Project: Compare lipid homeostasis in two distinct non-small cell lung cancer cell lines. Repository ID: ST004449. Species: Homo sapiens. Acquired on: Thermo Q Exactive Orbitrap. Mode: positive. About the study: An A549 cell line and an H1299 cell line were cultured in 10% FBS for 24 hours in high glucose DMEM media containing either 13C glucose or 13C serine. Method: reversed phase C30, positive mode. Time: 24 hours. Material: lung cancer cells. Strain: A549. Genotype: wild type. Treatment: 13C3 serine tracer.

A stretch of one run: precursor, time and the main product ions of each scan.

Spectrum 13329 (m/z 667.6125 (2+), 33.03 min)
m/z (Th)     abundance
-------------------------
67.0544      26
80.5229      26
83.0852      30
91.0543      32
95.0856      41
100.1118     549
101.1152     141
105.0697     954
117.0697     143
117.1386     103
118.1416     37
122.0966     78
123.1170     30
131.0855     186
143.0852     37
145.1007     88
159.1167     51
306.4258     28
355.2984     86
364.3561     42
365.3589     78
366.3663     82
367.2985     47
367.3731     89
368.3784     46
381.3819     159
382.3866     299
383.3925     302
384.3254     484
384.4013     359
385.4056     227
386.3412     999
401.3524     80
403.3662     35
646.3185     30
649.6509     440

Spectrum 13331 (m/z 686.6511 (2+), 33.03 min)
m/z (Th)     abundance
-------------------------
57.0701      16
69.0696      15
81.0701      24
83.0853      18
95.0854      29
105.0698     774
106.0731     155
109.1009     20
111.1165     16
117.0697     119
118.0729     31
122.0962     91
123.0994     27
131.0853     135
132.0886     39
143.0852     16
145.1009     51
146.1041     17
159.1163     29
173.1325     16
201.1633     17
355.3000     53
356.3027     65
358.3088     19
367.2984     34
368.3025     27
384.3260     337
385.3285     480
386.3412     837
387.3444     999
401.3530     116
402.3557     148
403.3673     137
404.3709     116
535.9266     16
668.6152     49

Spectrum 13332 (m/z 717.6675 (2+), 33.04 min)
m/z (Th)     abundance
-------------------------
81.0697      59
91.9914      41
95.0856      46
105.0698     999
106.0729     64
109.1010     54
117.0697     168
120.0804     50
122.0962     179
131.0854     273
143.0847     55
145.1010     57
157.1008     39
159.1171     47
173.1321     39
211.1486     40
355.2991     121
359.3122     88
367.2981     54
372.3258     275
382.3117     187
384.3257     963
385.3289     252
386.3414     272
387.3448     363
399.3371     212
400.3214     162
401.3524     412
402.3555     97
403.3676     61
404.3705     60
417.3463     333
517.0779     40
663.5789     81
668.6158     46
681.5875     44

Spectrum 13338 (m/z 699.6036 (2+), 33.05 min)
m/z (Th)     abundance
-------------------------
62.4833      35
81.7704      37
83.0854      50
95.0854      82
105.0698     884
109.1008     51
117.0700     187
120.0804     60
122.0966     141
131.0853     337
131.1227     42
143.0853     90
145.1009     81
157.1017     65
159.1165     38
171.1173     62
173.1322     69
183.1160     44
184.7428     43
185.1316     39
192.3876     45
272.2401     43
355.2981     162
365.2824     70
367.2997     48
382.3095     360
384.3250     999
386.3394     61
399.3358     339
400.3186     121
400.3640     213
401.3534     337
417.3468     156
598.6165     50
663.5786     153
681.5895     53

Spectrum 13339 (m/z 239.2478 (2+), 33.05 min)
m/z (Th)     abundance
-------------------------
54.3198      6
89.0595      29
101.1071     5
116.9677     57
117.9712     28
130.1587     12
133.0861     10
157.1696     101
169.4142     7
196.0400     17
197.0408     33
239.2477     999

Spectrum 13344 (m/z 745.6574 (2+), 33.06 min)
m/z (Th)     abundance
-------------------------
59.0494      33
59.0605      55
60.0810      147
72.1164      25
91.9979      47
103.0041     23
103.1871     31
105.0698     437
106.0731     68
109.1014     26
116.9423     24
117.0696     124
122.0963     78
131.0854     170
143.0855     25
145.1010     48
157.7209     25
159.1171     28
173.1313     46
187.1474     26
201.1642     28
355.2992     134
356.3017     48
367.2984     61
368.3094     29
384.2758     51
384.3255     999
385.3293     295
386.3413     427
387.3440     441
401.3523     612
402.3559     176
403.3650     119
404.3697     88
665.5969     151
668.6122     87

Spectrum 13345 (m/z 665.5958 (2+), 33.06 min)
m/z (Th)     abundance
-------------------------
55.0544      20
59.0493      10
69.0699      10
81.0700      23
83.0854      47
100.1120     978
105.0696     22
109.1006     14
117.0697     12
117.1385     230
131.0857     13
267.2683     11
364.3565     206
366.3728     242
381.3833     999
383.3988     990
384.3279     45
569.3018     10
647.6439     641

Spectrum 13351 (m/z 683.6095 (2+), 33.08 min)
m/z (Th)     abundance
-------------------------
79.0540      22
81.0698      23
83.0857      31
93.7494      19
95.0856      34
100.1120     497
101.1153     141
105.0698     318
109.1016     25
117.0697     159
117.1383     89
118.1422     27
122.0965     41
131.0854     182
143.0847     31
145.1012     79
157.1020     27
173.1325     32
187.1479     46
201.1637     32
243.3142     19
286.2164     31
355.2997     137
364.3561     90
365.3602     170
366.3636     110
367.2988     42
381.3824     359
382.3867     800
383.3897     573
384.3256     999
386.3419     51
401.3519     288
462.2726     21
647.6348     825
665.6046     22

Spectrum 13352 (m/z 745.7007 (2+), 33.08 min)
m/z (Th)     abundance
-------------------------
53.9059      18
59.0494      35
59.0605      31
60.0809      97
63.4196      19
89.0119      21
91.3806      20
105.0698     363
106.0733     53
117.0696     109
120.7755     22
122.0964     57
131.0855     169
132.0895     25
143.0851     35
145.1008     58
157.1008     31
160.0440     20
201.1634     35
292.7639     23
300.2305     25
355.2989     171
367.3003     52
376.0184     26
384.3254     999
385.3285     279
386.3413     390
387.3442     430
401.3520     627
402.3566     135
403.3677     89
404.3688     113
414.3673     28
598.2631     24
665.5951     194
668.6091     62

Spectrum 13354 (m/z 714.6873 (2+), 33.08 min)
m/z (Th)     abundance
-------------------------
50.1486      19
58.0653      58
65.5691      16
74.0967      20
76.1445      18
92.7482      19
105.0698     661
106.0732     55
107.0516     24
117.0698     61
122.0965     101
127.2713     19
131.0854     87
143.0839     24
216.3357     24
230.7821     24
294.2792     28
351.6995     23
355.2990     23
356.3049     28
358.3095     54
363.4966     23
384.3242     164
385.3271     163
386.3412     999
387.3452     52
401.3526     77
402.3550     59
403.3683     178
413.3610     25
414.3718     243
415.3762     301
431.3967     31
432.4038     56
612.6199     24

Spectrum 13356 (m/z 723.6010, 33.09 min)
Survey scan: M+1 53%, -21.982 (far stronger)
m/z (Th)     abundance
-------------------------
59.0493      22
59.0605      19
71.8817      7
110.9809     6
136.9713     6
169.8553     7
214.7594     7
220.7970     7
356.1335     9
360.8748     9
589.3959     9
723.5995     999

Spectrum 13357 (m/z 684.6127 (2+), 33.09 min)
m/z (Th)     abundance
-------------------------
91.0540      63
91.9921      58
95.0855      58
100.1119     275
101.1153     120
105.0698     506
106.0731     85
109.1014     41
117.0697     214
118.0499     80
118.0730     63
122.0964     59
123.1173     39
131.0853     273
132.0887     97
145.1007     125
212.1528     35
355.2978     137
356.3031     144
365.3591     82
366.3618     65
367.3011     46
367.3688     45
368.3004     88
381.3817     122
382.3867     345
383.3887     323
384.3254     830
384.3911     138
385.3289     999
386.3409     228
387.3433     57
401.3546     188
402.3557     317
646.6321     42
648.6375     491

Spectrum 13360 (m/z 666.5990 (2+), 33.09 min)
m/z (Th)     abundance
-------------------------
55.0544      13
56.0578      12
71.0855      16
77.4974      11
83.0853      65
84.0892      13
91.9895      14
95.0854      18
97.1011      20
97.4485      12
100.1119     999
101.1091     25
101.1152     165
105.0694     25
110.0773     13
117.1384     169
118.1419     43
131.0847     14
137.5062     13
232.9270     13
271.8447     14
313.0606     15
349.2689     15
364.3562     127
365.3597     182
366.3716     120
367.3763     159
381.3829     456
382.3865     662
383.3985     480
384.4019     675
385.3276     46
420.4470     13
441.7252     13
630.6352     14
648.6470     750

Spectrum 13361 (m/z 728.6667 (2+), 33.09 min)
m/z (Th)     abundance
-------------------------
54.2495      29
56.1385      29
56.5676      36
59.4242      31
60.0809      46
63.8260      40
71.2515      45
75.3884      36
78.8563      33
105.0698     358
117.0700     83
117.9963     38
122.0964     49
131.0853     122
136.8815     39
187.1477     41
190.9528     39
204.6899     37
205.5925     37
217.2259     48
232.0925     36
343.8512     40
355.2992     109
358.0397     41
382.3900     45
384.3251     999
386.3416     398
401.3517     409
401.3994     56
403.3651     90
483.0316     41
660.0336     50
665.5981     64
698.0099     52

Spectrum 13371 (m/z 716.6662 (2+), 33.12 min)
m/z (Th)     abundance
-------------------------
59.0492      36
68.1374      22
69.0700      22
69.3216      22
72.3773      25
83.0855      29
83.4558      22
83.6977      20
105.0698     631
117.0700     109
120.8169     24
122.0962     107
127.9340     23
131.0853     99
145.1005     47
157.1016     23
173.1323     39
187.1494     36
201.1631     34
351.4496     28
355.2998     120
355.8879     25
356.2956     25
358.3110     241
372.3264     72
375.3370     78
384.2763     34
384.3256     731
386.3412     999
387.3425     57
388.3453     43
401.3524     338
403.3703     232
537.9852     38
639.5702     33
667.6097     67

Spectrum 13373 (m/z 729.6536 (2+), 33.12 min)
m/z (Th)     abundance
-------------------------
83.0851      29
95.0854      34
102.9385     27
104.3825     27
105.0697     508
117.0697     227
119.0860     33
120.0812     50
122.0964     100
131.0851     314
145.1012     146
156.4984     33
157.1005     34
159.1165     55
165.9174     29
173.1317     49
187.1479     56
201.1629     66
215.1772     32
229.1964     30
355.2979     131
356.2993     35
367.3001     46
383.3299     104
384.3251     999
385.3294     139
386.3402     439
387.3452     69
395.3315     35
401.3522     391
402.3565     70
403.3660     97
403.4835     34
412.3570     668
429.3828     328
693.6221     65

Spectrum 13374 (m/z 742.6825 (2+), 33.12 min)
m/z (Th)     abundance
-------------------------
53.8079      62
55.3995      52
58.0653      759
74.0963      143
88.9648      65
91.9980      86
105.0699     478
112.9780     68
117.0695     59
131.0853     150
158.7000     70
171.4388     69
180.9538     60
355.2979     106
355.7632     72
384.3256     695
386.3409     999
401.3547     302
403.3675     208
414.3731     80
466.3613     65
698.4803     68

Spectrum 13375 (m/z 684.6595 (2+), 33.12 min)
m/z (Th)     abundance
-------------------------
69.0700      53
83.0854      67
95.0853      61
100.1120     298
101.1153     132
105.0697     582
106.0731     51
109.1010     49
117.0696     294
118.0499     118
118.0732     58
122.0961     88
131.0855     360
132.0890     51
143.0853     65
145.1011     129
159.1166     59
188.1513     54
201.1637     51
355.2998     94
356.3022     222
365.3592     86
366.3624     99
367.3003     65
368.3032     79
381.3852     114
382.3862     365
383.3901     353
384.3254     793
384.3930     161
385.3287     999
386.3412     202
401.3538     267
402.3572     292
646.6319     60
648.6398     430

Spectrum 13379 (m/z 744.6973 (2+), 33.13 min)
m/z (Th)     abundance
-------------------------
58.0654      24
59.0606      116
60.0558      26
60.0809      165
81.0696      22
95.0854      18
105.0698     502
115.0746     17
117.0698     63
121.9954     18
122.0963     62
131.0855     128
145.1009     55
155.0847     17
159.1171     27
171.1154     18
186.2034     17
201.1631     22
246.3201     18
324.1450     18
355.2984     106
367.2995     38
382.3098     47
384.2765     37
384.3254     730
386.3411     999
399.3349     43
400.3589     35
401.3521     345
403.3676     255
414.3726     19
417.3422     23
485.8615     18
570.7556     21
667.6124     80
681.6018     18

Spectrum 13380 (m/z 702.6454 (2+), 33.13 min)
m/z (Th)     abundance
-------------------------
69.0699      20
81.0698      35
83.0851      23
95.0855      20
105.0697     372
106.0731     75
117.0697     195
118.0730     39
120.0808     20
122.0964     61
131.0855     213
132.0889     51
143.0855     30
145.1010     103
146.1043     35
157.1015     25
159.1165     39
171.1165     24
173.1322     47
174.1349     20
187.1482     40
201.1633     45
215.1796     24
271.2054     19
355.2989     128
356.3012     144
358.3091     116
367.3000     49
368.3008     49
375.3345     23
384.3254     822
385.3288     999
386.3411     21
401.3516     343
402.3550     437
666.6016     111

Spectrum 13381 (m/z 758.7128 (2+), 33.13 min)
m/z (Th)     abundance
-------------------------
58.0652      92
58.4481      22
74.0963      999
77.5174      32
105.0699     244
109.1006     28
117.0697     75
120.4929     26
122.0962     41
131.0855     84
137.9625     27
323.5774     37
355.2963     56
384.3250     511
386.3414     163
401.3508     285
414.3722     406
431.3983     80
695.6453     45

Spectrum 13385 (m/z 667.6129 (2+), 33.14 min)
m/z (Th)     abundance
-------------------------
50.7516      20
55.0542      25
59.0493      26
60.3933      28
81.0697      34
83.0851      56
91.9982      62
93.9579      29
95.0853      28
100.1119     537
101.1152     136
105.0697     978
109.1015     48
117.0696     154
117.1386     96
122.0964     89
123.5219     26
131.0853     140
143.0854     33
145.1013     77
173.1316     41
264.7633     25
355.2986     97
365.3593     83
366.3682     87
367.3737     91
368.3805     29
381.3810     154
382.3868     344
383.3903     285
384.3249     482
384.4007     334
385.4042     225
386.3409     999
401.3511     47
649.6499     406

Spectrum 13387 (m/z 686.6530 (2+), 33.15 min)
m/z (Th)     abundance
-------------------------
69.0697      15
81.0698      29
83.0854      25
95.0852      29
97.1013      23
105.0697     793
106.0731     172
109.1009     28
117.0698     117
118.0730     28
122.0962     94
123.0993     19
131.0854     149
132.0889     38
145.1012     46
159.1167     27
173.1323     22
187.1475     26
201.1636     18
286.2211     16
295.2817     15
355.2982     59
356.3020     68
358.3109     18
367.2966     16
368.3041     23
384.2762     16
384.3256     331
385.3286     553
386.3409     813
387.3442     999
401.3526     95
402.3554     175
403.3670     128
404.3716     144
668.6088     45

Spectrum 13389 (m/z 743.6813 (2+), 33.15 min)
m/z (Th)     abundance
-------------------------
58.0653      430
59.0605      999
74.0964      63
76.9786      59
82.3275      69
82.9983      56
95.3192      53
105.0698     173
108.1329     62
109.9286     63
144.0825     82
150.4923     75
214.7150     71
237.8378     70
267.7243     69
355.3005     93
356.4499     65
383.2030     83
384.3233     233
385.3290     154
386.3405     245
387.3436     303
402.3562     95

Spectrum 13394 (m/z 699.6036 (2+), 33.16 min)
m/z (Th)     abundance
-------------------------
91.9979      72
95.0851      54
105.0698     804
109.1014     54
113.0961     49
116.1714     36
117.0697     214
120.0806     54
122.0964     165
129.7753     36
131.0854     270
145.1008     79
147.5032     35
157.1010     58
159.1170     40
169.1006     48
171.1165     46
174.5873     40
185.1335     46
201.1642     43
208.1297     53
215.0759     35
339.2476     43
355.2979     158
365.2824     59
381.0229     38
382.3107     332
384.3254     999
399.3358     282
400.3164     125
400.3637     215
401.3523     408
417.3435     199
663.5798     156
681.5944     76
696.5411     46

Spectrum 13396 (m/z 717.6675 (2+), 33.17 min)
m/z (Th)     abundance
-------------------------
95.0852      50
105.0697     999
106.0732     62
109.1013     42
117.0695     190
120.0806     51
122.0962     260
131.0854     217
143.0852     83
145.1011     101
157.1012     53
159.1165     50
171.1175     42
173.1318     45
187.1478     49
355.2970     172
356.3015     49
358.3095     93
359.3134     78
367.2994     40
372.3263     290
382.3085     232
384.3256     993
385.3298     218
386.3401     298
387.3436     363
399.3353     192
400.3204     182
401.3523     322
402.3542     130
403.3660     41
404.3695     89
417.3469     330
663.5778     104
668.6191     53
681.5878     41

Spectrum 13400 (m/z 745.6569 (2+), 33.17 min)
m/z (Th)     abundance
-------------------------
58.4760      23
59.0491      26
59.0605      42
60.0809      104
63.5292      22
67.4287      22
80.2970      24
81.0696      29
95.0856      30
103.8720     21
105.0697     411
106.0732     74
117.0696     121
122.0960     85
131.0855     135
132.1479     25
136.3402     24
143.0855     34
145.1006     45
145.7839     26
235.3518     28
355.2978     134
356.3019     32
367.2971     42
381.9286     27
384.3251     999
385.3299     263
386.3411     421
387.3442     441
401.3524     563
402.3568     163
403.3670     76
404.3709     107
489.4484     31
665.5975     207
668.6160     43

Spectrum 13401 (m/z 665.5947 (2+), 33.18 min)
m/z (Th)     abundance
-------------------------
55.0544      31
57.0700      18
59.0492      10
71.0854      15
81.0699      11
83.0855      62
95.0856      13
100.1119     968
105.0697     25
109.1010     14
117.0691     13
117.1384     208
123.1162     15
131.0858     11
182.0767     10
213.2335     11
265.2528     16
294.2762     13
364.3567     282
366.3722     244
381.3833     955
382.7459     15
383.3988     999
384.3242     36
647.6436     690
685.3773     16

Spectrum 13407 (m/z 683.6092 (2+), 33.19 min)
m/z (Th)     abundance
-------------------------
81.0697      26
83.0854      53
91.0540      27
95.0854      48
100.1119     585
101.1092     24
101.1152     177
105.0698     320
109.1009     25
117.0696     149
117.1383     120
122.0965     36
131.0854     229
145.1008     98
155.0853     24
157.1007     42
159.1161     38
173.1328     35
187.1481     29
201.1625     29
215.1796     35
268.0049     25
286.2140     24
355.2983     125
364.3549     89
365.3603     174
366.3628     82
367.2991     63
381.3836     344
382.3860     779
383.3895     594
384.3252     999
386.3421     50
401.3517     298
647.6343     809
647.7443     37

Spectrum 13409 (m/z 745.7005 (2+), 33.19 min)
m/z (Th)     abundance
-------------------------
59.0605      25
60.0558      21
60.0809      103
77.4921      24
81.0698      32
88.6220      21
105.0697     382
106.0733     53
117.0697     123
122.0962     80
131.0853     179
143.0852     34
145.1011     80
159.1163     35
179.4088     26
187.1482     39
192.9577     21
199.1481     22
200.1517     24
214.7026     21
215.1787     40
269.1898     25
355.2977     90
367.2969     59
384.3251     999
385.3287     291
386.3408     389
387.3442     417
401.3520     528
402.3558     132
403.3675     102
404.3716     103
434.4492     26
518.9158     27
665.5946     158
668.6176     41
